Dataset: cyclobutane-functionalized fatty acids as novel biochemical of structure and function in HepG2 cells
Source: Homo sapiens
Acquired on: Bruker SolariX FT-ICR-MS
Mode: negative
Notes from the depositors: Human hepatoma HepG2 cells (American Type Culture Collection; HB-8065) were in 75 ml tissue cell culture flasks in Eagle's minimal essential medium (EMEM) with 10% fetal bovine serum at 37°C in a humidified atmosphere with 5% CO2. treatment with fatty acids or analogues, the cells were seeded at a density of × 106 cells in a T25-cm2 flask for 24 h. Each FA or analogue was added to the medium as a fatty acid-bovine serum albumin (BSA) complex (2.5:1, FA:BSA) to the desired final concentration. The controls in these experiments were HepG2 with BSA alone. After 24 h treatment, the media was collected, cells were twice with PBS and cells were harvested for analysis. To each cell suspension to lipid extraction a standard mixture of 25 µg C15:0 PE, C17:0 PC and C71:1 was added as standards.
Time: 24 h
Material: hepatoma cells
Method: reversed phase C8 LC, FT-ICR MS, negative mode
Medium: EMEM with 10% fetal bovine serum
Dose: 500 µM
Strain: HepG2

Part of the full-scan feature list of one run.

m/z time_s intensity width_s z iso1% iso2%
1006.759 1638 2.9e5 13 1 60 -
856.664 1642 3.8e5 11 1 55 -
1041.797 1643 6.6e5 16 - - -
680.605 1643 6.2e5 10 1 47 15
1005.800 1643 2.3e5 30 1 85 -
1043.812 1644 5.5e5 29 - - -
1017.798 1645 4.3e6 27 1 67 25
339.294 1645 2.4e5 14 3 70 -
776.507 1645 2.1e5 53 - - -
1042.800 1646 4.3e5 21 - - -
1019.768 1646 2.2e5 20 - - -
1008.774 1646 2.0e5 14 - - -
889.688 1646 2.0e5 30 1 65 -
992.789 1647 4.5e6 13 - - -
991.816 1647 4.6e5 13 - - -
330.956 1647 2.7e5 11 3 35 -
993.743 1648 4.7e5 13 1 62 -
828.554 1648 3.4e5 73 - - -
1018.835 1648 2.2e5 17 - - -
991.832 1648 2.1e5 9 - - -
891.703 1650 8.9e5 30 1 63 -
865.690 1651 4.4e5 25 1 76 -
1045.827 1652 3.4e5 28 - - -
239.521 1652 2.2e5 10 - - -
1031.813 1653 3.5e5 29 - - -
1029.799 1655 4.3e5 21 1 72 -
718.506 1655 3.8e5 9 - - -
1046.832 1655 2.5e5 12 - - -
1032.817 1656 2.6e5 15 - - -
1020.817 1657 4.1e5 23 1 39 -
919.733 1658 2.3e6 38 1 60 -
1044.816 1658 4.6e5 28 - - -
239.521 1658 3.8e5 5 - - -
694.620 1658 1.1e6 11 1 42 16
893.719 1659 1.1e6 37 - - -
836.432 1659 1.0e6 9 1 57 12
917.717 1660 6.6e5 24 - - -
895.725 1660 2.8e5 17 - - -
829.557 1660 1.9e5 53 - - -
969.745 1661 4.5e5 15 - - -
